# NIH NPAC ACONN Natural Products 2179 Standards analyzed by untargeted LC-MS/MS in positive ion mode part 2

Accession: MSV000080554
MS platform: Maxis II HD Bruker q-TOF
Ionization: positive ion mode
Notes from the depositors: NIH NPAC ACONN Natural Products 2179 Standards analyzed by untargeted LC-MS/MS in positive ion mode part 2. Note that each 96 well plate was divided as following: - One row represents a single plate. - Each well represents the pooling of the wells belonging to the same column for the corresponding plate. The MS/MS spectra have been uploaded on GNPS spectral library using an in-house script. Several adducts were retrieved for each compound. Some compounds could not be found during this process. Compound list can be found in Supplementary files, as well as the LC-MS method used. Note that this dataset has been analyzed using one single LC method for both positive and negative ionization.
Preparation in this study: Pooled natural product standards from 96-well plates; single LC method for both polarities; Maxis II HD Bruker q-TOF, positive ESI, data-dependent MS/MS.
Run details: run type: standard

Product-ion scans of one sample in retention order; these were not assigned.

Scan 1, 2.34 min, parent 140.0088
++++ (60-100%): [119.0153; 98.9993; 97.0061]
+++ (25-60%): [115.0181; 78.9961]
++ (5-25%): [124.9655; 117.0131; 116.9941; 108.9719; 106.9716; 96.9867; 90.9931; 88.9939; 80.9920]

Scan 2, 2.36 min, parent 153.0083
++++ (60-100%): [97.0069]
+++ (25-60%): [104.9957; 78.9969]
++ (5-25%): [142.9945; 141.0173; 140.9799; 139.0012; 123.0081; 122.9689; 110.0177; 108.9906; 101.0134; 88.9914; 79.0222]

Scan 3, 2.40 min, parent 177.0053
++++ (60-100%): [104.0142; 95.0087]
+++ (25-60%): [96.0058; 86.0032]
++ (5-25%): [147.0056; 126.0100; 125.0102; 117.9989; 117.0036; 116.0049; 105.0105; 96.9999; 86.9964; 77.9906]

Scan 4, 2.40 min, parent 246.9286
++++ (60-100%): [186.9281; 171.9044; 159.0065; 143.0122]
+++ (25-60%): [187.0010; 168.9174; 153.8929; 143.9850]
++ (5-25%): [189.9137; 168.9921; 140.9993; 125.9714; 125.0007; 90.9039]

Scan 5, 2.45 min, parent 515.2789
++++ (60-100%): [335.2217; 317.2122]
+++ (25-60%): [271.2062]
++ (5-25%): [336.2264; 318.2131; 299.1995; 289.2157; 253.1962; 227.1788; 197.1301; 153.0914; 145.1003; 107.0845; 93.0704]

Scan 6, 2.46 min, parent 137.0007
++++ (60-100%): [104.0141; 95.9993; 95.0096; 86.9923]
+++ (25-60%): [86.0033]
++ (5-25%): [116.0040; 108.0110; 96.9983; 87.9976; 77.9850; 76.9979]
+ (0-5%): [104.9893; 87.9291; 77.9702]

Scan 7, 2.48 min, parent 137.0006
++++ (60-100%): [95.0092; 86.9924]
+++ (25-60%): [104.0145; 95.9974]
++ (5-25%): [125.0109; 120.9661; 116.0061; 102.9531; 97.0026; 86.9707; 86.0042; 77.9859]
+ (0-5%): [85.9756; 77.9501]

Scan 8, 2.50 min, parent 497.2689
++++ (60-100%): [289.2173]
+++ (25-60%): [335.2224; 317.2120; 271.2061; 261.2222]
++ (5-25%): [299.2006; 290.2200; 253.1960; 243.2105; 227.1790; 225.1632; 197.1335; 161.1319; 147.1170]

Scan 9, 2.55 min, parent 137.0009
++++ (60-100%): [95.9971; 95.0093; 86.9927]
+++ (25-60%): [104.0144; 86.0030]
++ (5-25%): [125.0101; 120.9608; 116.0064; 97.0006; 87.9966; 77.9880; 76.9984]
+ (0-5%): [107.9900; 86.9684]

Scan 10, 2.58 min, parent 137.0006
++++ (60-100%): [95.0090]
+++ (25-60%): [104.0150; 95.9984; 86.9930]
++ (5-25%): [116.0046; 97.0066; 87.9935; 86.0040; 77.9865; 76.9922]
+ (0-5%): [107.0041; 105.0045; 102.0894; 91.0019]

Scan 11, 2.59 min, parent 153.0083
++++ (60-100%): [97.0077]
+++ (25-60%): [141.0172; 140.9786; 101.0122; 78.9973]
++ (5-25%): [130.9989; 127.0010; 123.0090; 118.0194; 110.0090; 108.9893; 104.9606; 90.9490; 79.0248]

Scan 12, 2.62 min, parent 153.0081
++++ (60-100%): [97.0081]
+++ (25-60%): [141.0165; 118.0162; 78.9960]
++ (5-25%): [150.9624; 142.9954; 140.9775; 122.9703; 110.0197; 108.9908; 104.9954; 101.0138; 88.9906; 79.0197]

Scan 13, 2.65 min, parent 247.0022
++++ (60-100%): [159.0073]
+++ (25-60%): [187.0022; 143.9828; 143.0120]
++ (5-25%): [186.9269; 171.9047; 168.9926; 168.9214; 140.9955; 125.9707; 125.0005; 90.9027]
+ (0-5%): [186.9636; 99.0060]

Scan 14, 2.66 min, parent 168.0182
++++ (60-100%): [138.0179; 108.0166; 101.9990]
+++ (25-60%): [109.0069; 100.9970; 99.9999]
++ (5-25%): [138.9928; 137.0112; 111.0055; 110.0128; 103.0007; 102.9686; 99.0149; 92.9935]

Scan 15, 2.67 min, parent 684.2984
++++ (60-100%): [518.2269; 355.1525]
+++ (25-60%): [518.7301; 315.1596; 273.1486]
++ (5-25%): [519.2291; 407.1404; 389.1309; 363.1133; 361.1505; 351.2157; 343.1358; 333.1711; 287.1625]

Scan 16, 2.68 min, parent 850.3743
++++ (60-100%): [518.2296; 315.1599]
+++ (25-60%): [519.2289; 518.7302; 333.1694; 273.1522]
++ (5-25%): [703.2786; 407.1433; 389.1343; 343.1305; 334.1701; 316.1631; 287.1665; 280.0805]

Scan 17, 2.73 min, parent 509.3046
++++ (60-100%): [219.1400; 173.1341; 125.0227]
+++ (25-60%): [433.1604; 237.1496; 163.0731; 159.0802; 155.0222; 139.0375; 137.1333; 131.0847; 121.0303; 105.0713; 93.0715]

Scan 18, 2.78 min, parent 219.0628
++++ (60-100%): [159.0064]
+++ (25-60%): [219.0641; 191.0713; 167.0332; 143.9834; 91.0548]
++ (5-25%): [159.1169; 124.0141; 119.0854; 117.0707; 115.0562; 107.0855; 105.0687; 105.0441]

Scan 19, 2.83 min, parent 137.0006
++++ (60-100%): [104.0144; 95.9996; 95.0092; 86.9929]
+++ (25-60%): [86.0044; 77.9870]
++ (5-25%): [125.0099; 116.0034; 102.9534; 99.0041; 76.9975]
+ (0-5%): [87.9276; 84.8912; 78.9949]

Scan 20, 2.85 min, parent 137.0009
++++ (60-100%): [95.0089]
+++ (25-60%): [104.0139; 95.9986; 86.9924]
++ (5-25%): [116.0061; 97.0038; 86.0042; 77.9870]
+ (0-5%): [107.0020; 98.9860; 79.0202]

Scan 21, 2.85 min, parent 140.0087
++++ (60-100%): [97.0088]
+++ (25-60%): [124.9636; 110.0080; 99.0027; 88.9924; 78.9946]
++ (5-25%): [127.9882; 125.9643; 114.9812; 106.9505; 101.9892; 87.9551; 80.9937; 78.9585]

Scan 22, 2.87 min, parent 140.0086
++++ (60-100%): [99.0036; 97.0079]
+++ (25-60%): [78.9976]
++ (5-25%): [131.9962; 127.9527; 127.0046; 124.9659; 119.0129; 117.0091; 104.9786; 102.9868; 88.9903; 80.9917; 79.0248]

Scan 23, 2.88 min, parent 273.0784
++++ (60-100%): [213.0004; 194.9896]
+++ (25-60%): [185.0087; 166.9934; 157.0055; 141.0159; 123.0066]
++ (5-25%): [183.0823; 177.0138; 155.0917; 152.9292; 135.0444; 131.0849; 129.0714]

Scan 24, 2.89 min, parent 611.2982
++++ (60-100%): [295.1542; 245.1171; 221.0809]
+++ (25-60%): [593.2973; 313.1682; 281.1391; 263.1284; 217.1221; 203.0705; 199.1117; 175.0753; 171.1180; 131.0849]
++ (5-25%): [227.1048]

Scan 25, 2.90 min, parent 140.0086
++++ (60-100%): [124.9642; 99.0031; 78.9945]
+++ (25-60%): [125.0022; 123.9776; 122.9607; 110.0095; 97.0057; 88.0006; 84.0077; 80.9965]
++ (5-25%): [134.9570; 122.9780; 109.9736]

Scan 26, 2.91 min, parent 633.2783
++++ (60-100%): [321.1337]
++ (5-25%): [615.2546; 550.2211; 322.1255; 317.1339; 303.1111; 295.1562; 279.0911; 259.1312; 241.1160; 232.9968; 218.1325; 175.0831; 172.9960]

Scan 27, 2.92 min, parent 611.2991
++++ (60-100%): [295.1512; 245.1167]
+++ (25-60%): [593.2979; 281.1379; 263.1271; 227.1063; 221.0767; 217.1225; 203.0721; 199.1144; 171.1183]
++ (5-25%): [235.1313; 189.1263; 159.1188]

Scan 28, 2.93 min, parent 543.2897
++++ (60-100%): [543.2974; 471.2395]
++ (5-25%): [486.2645; 485.2573; 472.2413; 427.2168; 344.1910; 343.1930; 326.1696; 198.1151; 197.1124; 185.1056; 183.0923; 159.0905]

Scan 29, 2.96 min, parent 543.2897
++++ (60-100%): [543.2970; 471.2405]
+++ (25-60%): [472.2459; 185.1100]
++ (5-25%): [485.2621; 343.1967; 340.1833; 326.1626; 313.1589; 309.1439; 287.1371; 183.0882; 168.0836; 159.0909]

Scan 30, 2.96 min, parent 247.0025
++++ (60-100%): [187.0014; 186.9289; 171.9031; 159.0080; 143.0120]
+++ (25-60%): [189.9143; 168.9162; 153.8941; 143.9844; 140.9977; 125.0017]
++ (5-25%): [168.9926; 126.9251; 90.9038]

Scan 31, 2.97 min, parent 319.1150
++++ (60-100%): [181.0504; 165.0563]
+++ (25-60%): [251.0917; 180.9843; 162.9740; 84.9592]
++ (5-25%): [319.1172; 236.0697; 198.9943; 190.0625; 138.0306; 122.0343; 102.9708; 95.0488]

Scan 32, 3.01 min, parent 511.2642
++++ (60-100%): [439.2142]
+++ (25-60%): [451.0880; 440.2177; 187.0860; 159.0929]
++ (5-25%): [493.2552; 371.0645; 347.1986; 345.1719; 328.1414; 311.1176; 299.1163; 185.0713; 95.0474]

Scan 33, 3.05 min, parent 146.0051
++++ (60-100%): [95.0084; 86.9923]
+++ (25-60%): [136.9163; 128.9305; 120.9433; 118.9024; 117.9997; 107.9509; 97.0033; 95.9999; 90.9457; 72.9354; 70.9578]
++ (5-25%): [137.9273]

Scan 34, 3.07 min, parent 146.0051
++++ (60-100%): [95.0073]
+++ (25-60%): [134.9214; 90.9481; 86.9939; 71.9283]
++ (5-25%): [136.9336; 124.9879; 108.9639; 100.9576; 99.0048; 87.9898; 77.9919; 73.9344; 71.9541]

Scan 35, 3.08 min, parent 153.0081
++++ (60-100%): [97.0082]
++ (5-25%): [141.0194; 140.9779; 138.9999; 123.9814; 110.0193; 109.0123; 108.9904; 101.0145; 99.0156; 88.9939; 78.9969; 76.9686; 74.9271]

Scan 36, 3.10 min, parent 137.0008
++++ (60-100%): [104.0151; 95.9998; 95.0103; 86.9928]
+++ (25-60%): [116.0045; 86.0040; 77.9876]
++ (5-25%): [125.0113; 107.0002; 103.9935; 103.9237; 102.9525; 100.9944; 78.0116]

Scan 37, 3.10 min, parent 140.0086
++++ (60-100%): [97.0052]
+++ (25-60%): [115.0556; 99.0089; 96.0056; 80.9924]
++ (5-25%): [137.9549; 127.0000; 125.9724; 107.9586; 78.9961]

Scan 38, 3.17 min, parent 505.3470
++++ (60-100%): [235.1708; 189.1646]
+++ (25-60%): [207.1748]
++ (5-25%): [341.1470; 253.1818; 236.1735; 217.1605; 193.1250; 190.1665; 173.1333; 147.1169; 133.1016; 105.0743; 95.0846]

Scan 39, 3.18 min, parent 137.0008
++++ (60-100%): [104.0150; 95.0086; 86.9934]
+++ (25-60%): [116.0046; 95.9986; 86.0047]
++ (5-25%): [125.0117; 116.9957; 108.9617; 108.0089; 102.9543; 91.9772; 86.0891; 77.9883]

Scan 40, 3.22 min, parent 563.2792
++++ (60-100%): [263.1277; 245.1171; 203.0710]
+++ (25-60%): [281.1389; 221.0815; 217.1234; 175.0759; 131.0847]
++ (5-25%): [201.1293; 199.1121; 189.1276; 173.1326; 171.1177; 159.0822]

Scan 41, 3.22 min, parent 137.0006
++++ (60-100%): [95.9985; 95.0094]
+++ (25-60%): [104.0139; 86.0043]
++ (5-25%): [125.0105; 116.0072; 86.9940; 86.9674; 80.9886; 77.9880; 76.9975]
+ (0-5%): [79.9489; 79.0191; 78.0126]

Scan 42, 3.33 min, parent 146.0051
++++ (60-100%): [136.9217; 95.9996; 95.0104; 90.9468; 72.9371]
+++ (25-60%): [140.9426; 138.9310; 122.8988; 116.9072; 108.0091; 107.0007; 86.9911; 78.0070]
++ (5-25%): [91.9493]

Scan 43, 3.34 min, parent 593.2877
++++ (60-100%): [263.1281; 245.1190; 217.1215; 203.0712]
+++ (25-60%): [281.1389; 227.1068; 221.0819; 199.1117; 175.0760; 171.1150; 131.0862]
++ (5-25%): [189.1274; 159.0808; 143.0859]

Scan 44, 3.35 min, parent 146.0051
++++ (60-100%): [95.0096]
+++ (25-60%): [135.9270; 104.0129; 95.9997; 90.9459; 86.0046]
++ (5-25%): [134.9207; 117.9023; 91.0403; 89.9692; 88.9503; 86.9939; 71.9301; 69.9353]

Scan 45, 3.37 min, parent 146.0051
++++ (60-100%): [96.0026; 95.0095; 86.9925]
+++ (25-60%): [134.9196; 104.0126; 76.9985]
++ (5-25%): [117.0601; 116.9100; 116.0033; 107.9777; 88.9695; 86.0019; 85.9555; 71.9300]

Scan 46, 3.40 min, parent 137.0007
++++ (60-100%): [95.0093; 86.9922]
+++ (25-60%): [104.0133; 95.9983; 86.0026]
++ (5-25%): [116.0033; 99.0049; 96.9992; 80.0113; 77.9839]
+ (0-5%): [102.9525; 94.9815; 87.9988; 87.9297]

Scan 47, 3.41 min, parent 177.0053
++++ (60-100%): [95.0095]
+++ (25-60%): [116.0059; 104.0141; 96.0056; 86.0026]
++ (5-25%): [147.0059; 126.0088; 125.0108; 117.9987; 117.0048; 105.0123; 97.0074; 87.9982; 86.9955]

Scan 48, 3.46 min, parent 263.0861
++++ (60-100%): [95.0088; 86.0019; 79.0208]
+++ (25-60%): [231.0028; 195.0172; 171.0036; 165.0473; 152.9867; 140.9860; 134.9811; 118.9953; 116.0053; 104.0127; 96.0043]

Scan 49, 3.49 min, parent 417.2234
++++ (60-100%): [315.1613]
+++ (25-60%): [417.2271; 399.2179; 273.1479; 85.0639]
++ (5-25%): [400.2191; 333.1778; 316.1666; 299.1642; 271.1687; 257.1506; 255.1386; 227.1045; 135.0425]

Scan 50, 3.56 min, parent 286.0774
++++ (60-100%): [116.0057; 104.0157; 95.0088; 79.0196]
+++ (25-60%): [283.0296; 181.0664; 169.0347; 165.0681; 160.0316; 146.0060]
++ (5-25%): [268.0367; 182.0349; 125.0090; 86.0085]

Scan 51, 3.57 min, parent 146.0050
++++ (60-100%): [95.0091]
++ (5-25%): [136.9485; 136.9161; 123.9915; 118.0012; 108.9192; 104.0115; 96.0001; 91.9455; 90.9493; 88.9134; 87.0380; 86.9923; 86.0049]

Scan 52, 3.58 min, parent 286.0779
++++ (60-100%): [226.0757; 146.0078; 79.0197]
+++ (25-60%): [283.0287; 190.0329; 116.0042; 104.0165; 95.0087]
++ (5-25%): [283.0854; 268.0588; 265.0201; 181.0669; 125.0092; 115.1233]

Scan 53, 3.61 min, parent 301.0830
++++ (60-100%): [79.0220]
+++ (25-60%): [241.0808; 184.0042; 154.0265; 125.0116; 95.0091]
++ (5-25%): [289.0413; 265.0761; 202.0150; 185.0099; 175.0373; 150.9530; 86.0072; 80.0293]

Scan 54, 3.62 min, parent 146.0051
++++ (60-100%): [95.0081]
+++ (25-60%): [104.0146; 95.9999; 86.9920]
++ (5-25%): [134.9194; 117.9127; 116.9124; 116.8884; 108.9587; 108.0100; 97.0111; 88.9765; 86.0017; 76.9896]

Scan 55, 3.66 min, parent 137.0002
++++ (60-100%): [104.0128; 95.0098; 86.9921]
+++ (25-60%): [95.9984; 86.0031]
++ (5-25%): [117.0281; 116.9954; 116.0052; 102.0645; 97.0040; 96.0794; 87.9952; 87.9273; 78.0150]

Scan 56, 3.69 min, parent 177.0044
++++ (60-100%): [95.0091]
+++ (25-60%): [116.0053; 104.0149]
++ (5-25%): [126.0084; 125.0113; 117.9998; 117.0028; 108.9973; 105.0098; 97.0040; 96.0053; 86.9959; 86.0040]
+ (0-5%): [107.0009]

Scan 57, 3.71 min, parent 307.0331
++++ (60-100%): [307.0374]
+++ (25-60%): [292.0147]
++ (5-25%): [264.0183; 263.0120; 257.0448; 219.0214]
+ (0-5%): [291.0045; 258.0423; 246.0058; 243.0690; 229.0480; 200.0453; 172.0503; 144.0535]

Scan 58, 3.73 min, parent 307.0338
++++ (60-100%): [307.0363]
++ (5-25%): [292.0160; 291.0102; 289.1407; 264.0142; 263.0023; 258.0562; 257.0431; 247.0099; 219.0241; 188.9615; 155.0598; 152.9435; 151.0361]

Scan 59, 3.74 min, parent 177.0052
++++ (60-100%): [95.0090]
+++ (25-60%): [116.0062; 104.0146; 96.0069; 86.0027]
++ (5-25%): [147.0058; 125.0117; 117.9987; 117.0033; 105.0098; 97.0037; 87.9970; 86.9917; 77.9887]

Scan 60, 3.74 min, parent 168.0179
++++ (60-100%): [108.0174; 101.9980; 100.0007]
+++ (25-60%): [138.0171; 109.0065; 100.9914]
++ (5-25%): [138.9922; 137.0115; 120.9828; 117.0199; 111.0033; 110.0104; 92.9913; 91.9845]

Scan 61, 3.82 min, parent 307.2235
++++ (60-100%): [107.0490]
+++ (25-60%): [275.1970; 163.1106; 121.0654; 105.0673; 105.0428; 95.0505; 79.0510]
++ (5-25%): [289.1420; 229.0966; 219.0182; 173.1304; 170.9553; 91.0539]

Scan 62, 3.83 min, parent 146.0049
++++ (60-100%): [104.0141; 95.9984; 95.0089; 86.9909; 86.0060]
+++ (25-60%): [88.9091]
++ (5-25%): [137.9215; 136.9164; 134.9126; 118.9256; 116.9285; 89.9699; 78.0334; 70.9787]

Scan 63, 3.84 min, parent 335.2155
++++ (60-100%): [335.2206]
+++ (25-60%): [215.9840; 197.9747; 179.9633; 119.9591; 101.9516]
++ (5-25%): [263.1288; 258.2802; 205.1187; 200.9616; 178.9037; 155.9805; 153.0867; 137.9730]

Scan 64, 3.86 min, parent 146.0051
++++ (60-100%): [104.0130]
+++ (25-60%): [134.9239; 116.0051; 95.9989; 95.0051; 90.9470; 86.0029]
++ (5-25%): [135.9469; 125.0117; 116.9123; 109.9887; 90.9635; 89.9040; 86.9934]

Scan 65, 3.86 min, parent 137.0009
++++ (60-100%): [104.0126; 95.9978; 95.0091; 86.9928]
+++ (25-60%): [77.9881]
++ (5-25%): [116.0053; 108.0129; 97.0049; 94.9788; 92.9867; 87.9998; 86.0018; 85.9751; 79.0193]

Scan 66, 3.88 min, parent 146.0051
++++ (60-100%): [96.0014; 86.0033]
+++ (25-60%): [104.0164; 95.0084; 86.9924]
++ (5-25%): [134.9212; 118.9217; 94.9689; 90.9468; 88.9669; 77.9901; 72.9410]
+ (0-5%): [116.9089]

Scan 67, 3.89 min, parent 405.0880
++++ (60-100%): [327.0778]
++ (5-25%): [328.0837; 327.2700; 233.0310; 215.0365; 168.0581; 153.0695; 152.0617; 119.0873; 105.0446; 95.0483]
+ (0-5%): [232.9947; 168.0369; 79.0224]

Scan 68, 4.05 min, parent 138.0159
++++ (60-100%): [86.9895]
+++ (25-60%): [105.0152; 79.0206; 77.9872]
++ (5-25%): [119.9475; 118.9993; 101.9912; 95.0074; 90.9467; 87.9263]

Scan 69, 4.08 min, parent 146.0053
++++ (60-100%): [95.0092]
+++ (25-60%): [95.9990; 86.9939]
++ (5-25%): [104.0094; 102.9524; 88.9912; 86.9797]

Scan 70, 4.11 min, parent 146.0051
++++ (60-100%): [95.0085]
+++ (25-60%): [116.0044; 95.9984; 86.9924]
++ (5-25%): [120.9594; 118.9226; 116.9748; 104.0148; 100.9462; 97.0089; 90.9478; 87.9965; 80.0064; 76.9970]

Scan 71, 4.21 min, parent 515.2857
++++ (60-100%): [437.2369; 185.1069]
+++ (25-60%): [438.2420; 326.1674; 183.0925; 173.1080; 95.0494]
++ (5-25%): [509.2946; 267.1506; 265.1333; 255.1493; 186.1110; 184.1017; 168.0803]

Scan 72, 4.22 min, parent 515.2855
++++ (60-100%): [437.2343; 185.1064]
+++ (25-60%): [326.1650; 95.0490]
++ (5-25%): [438.2376; 255.1516; 186.1112; 184.1023; 183.0913; 182.0989; 173.1081; 172.0974; 171.0927; 168.0796]

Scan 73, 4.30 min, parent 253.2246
++++ (60-100%): [207.1091; 151.1143; 119.0850; 95.0877; 71.0609]
+++ (25-60%): [243.0258; 223.1697; 195.9097; 188.9250; 158.9544; 142.9299; 139.9202; 137.9270; 137.0288]

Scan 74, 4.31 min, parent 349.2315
++++ (60-100%): [349.2354]
++ (5-25%): [219.1362; 153.0889]
+ (0-5%): [338.7533; 322.2357; 291.1075; 271.3211; 241.9280; 219.1040; 219.0620; 150.9710; 119.0869; 117.0666; 79.0230]

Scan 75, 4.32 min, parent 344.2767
++++ (60-100%): [165.1290]
+++ (25-60%): [147.1212; 121.1004]
++ (5-25%): [309.2419; 291.2360; 157.1000; 149.0947; 143.0939; 133.0992; 105.0703; 97.0674; 93.0692; 91.0516; 81.0688]

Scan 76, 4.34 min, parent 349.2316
++++ (60-100%): [299.0583; 219.1346]
+++ (25-60%): [334.3080; 302.0136; 271.3312; 270.3217; 244.9209; 243.2148; 175.0291; 170.0065; 158.1537; 153.0939; 147.1144]

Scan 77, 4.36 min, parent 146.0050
++++ (60-100%): [95.0088]
++ (5-25%): [142.0673; 137.9273; 104.0122; 86.9895; 77.9863]
+ (0-5%): [120.9619]

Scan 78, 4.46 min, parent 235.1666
++++ (60-100%): [179.1054]
+++ (25-60%): [161.0965; 158.1548; 151.1137; 137.0958; 123.0820; 105.0720]
++ (5-25%): [189.1609; 121.1046; 121.0659; 95.0547; 93.0712; 81.0704; 79.0543]

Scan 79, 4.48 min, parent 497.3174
++++ (60-100%): [467.3130]
+++ (25-60%): [468.3159]
++ (5-25%): [245.1540]
+ (0-5%): [469.3235]

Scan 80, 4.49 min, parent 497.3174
++++ (60-100%): [467.3159]
+++ (25-60%): [468.3134; 245.1485]
+ (0-5%): [484.1737; 479.3605; 247.1001; 234.1948]

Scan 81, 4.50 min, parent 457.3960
++++ (60-100%): [240.2332]
+++ (25-60%): [457.4008]
++ (5-25%): [345.2775; 241.2370; 240.1967; 183.1729; 128.0706]
+ (0-5%): [285.2607; 95.0861; 86.0601]

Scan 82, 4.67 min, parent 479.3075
++++ (60-100%): [479.3142]
++ (5-25%): [431.3052; 421.3560; 245.1505; 243.1388; 175.1458]
+ (0-5%): [419.3399; 291.0284; 286.7161; 229.0260; 187.0700; 173.1019; 161.1298; 147.1152]

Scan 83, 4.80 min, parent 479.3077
++++ (60-100%): [449.3028; 431.2933]
+++ (25-60%): [450.3067; 432.2951]
++ (5-25%): [245.1519]
+ (0-5%): [433.2871; 246.1565; 228.1472; 226.1314]

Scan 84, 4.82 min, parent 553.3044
++++ (60-100%): [363.1737; 251.0469]
+++ (25-60%): [419.2361; 307.1100]
++ (5-25%): [476.2969; 475.2974; 420.2401; 364.1786; 308.1132; 252.0516; 225.0484; 79.0191]
+ (0-5%): [147.1148; 91.0541]

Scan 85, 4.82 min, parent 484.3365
++++ (60-100%): [466.3339; 217.1584; 189.1658]
+++ (25-60%): [484.3434; 467.3397; 199.1471]
++ (5-25%): [234.1867; 205.1589; 175.1494; 163.1486; 161.0950; 147.1167; 145.1003; 133.1008]

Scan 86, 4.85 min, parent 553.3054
++++ (60-100%): [363.1732; 251.0477]
+++ (25-60%): [419.2347; 307.1068]
++ (5-25%): [476.3083; 475.2991; 420.2466; 364.1773; 252.0512; 147.1164; 79.0204]
+ (0-5%): [299.0627; 194.8223; 93.0697]

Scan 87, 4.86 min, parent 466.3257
++++ (60-100%): [189.1642]
+++ (25-60%): [234.1872; 233.1533; 215.1423; 191.1435; 173.1329]
++ (5-25%): [217.1585; 205.1599; 203.1451; 187.1510; 147.1156; 135.1166; 133.1007; 119.0839]

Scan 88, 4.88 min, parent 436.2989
++++ (60-100%): [252.1559]
+++ (25-60%): [436.3046]
++ (5-25%): [372.8087; 298.8831; 265.1500; 254.0064; 253.1595; 209.0392; 208.9993; 207.1249; 171.0091; 147.1186; 143.0003; 129.0695]

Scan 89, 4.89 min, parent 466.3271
++++ (60-100%): [233.1539; 189.1635]
+++ (25-60%): [234.1861; 217.1585; 215.1434; 205.1598; 191.1448; 173.1326; 147.1178; 133.1007; 119.0870]
++ (5-25%): [216.1458; 187.1467; 163.1487]

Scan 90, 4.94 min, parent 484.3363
++++ (60-100%): [466.3338; 217.1585]
+++ (25-60%): [484.3432; 467.3366; 234.1841; 189.1644]
++ (5-25%): [448.3182; 250.1779; 218.1641; 205.1546; 199.1492; 161.1323; 147.1164; 119.0852]

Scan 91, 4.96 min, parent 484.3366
++++ (60-100%): [466.3327; 217.1576]
+++ (25-60%): [484.3367; 467.3310; 234.1870; 189.1629]
++ (5-25%): [218.1604; 205.1596; 199.1462; 161.1312; 157.1015; 147.1176; 133.1013; 119.0863]
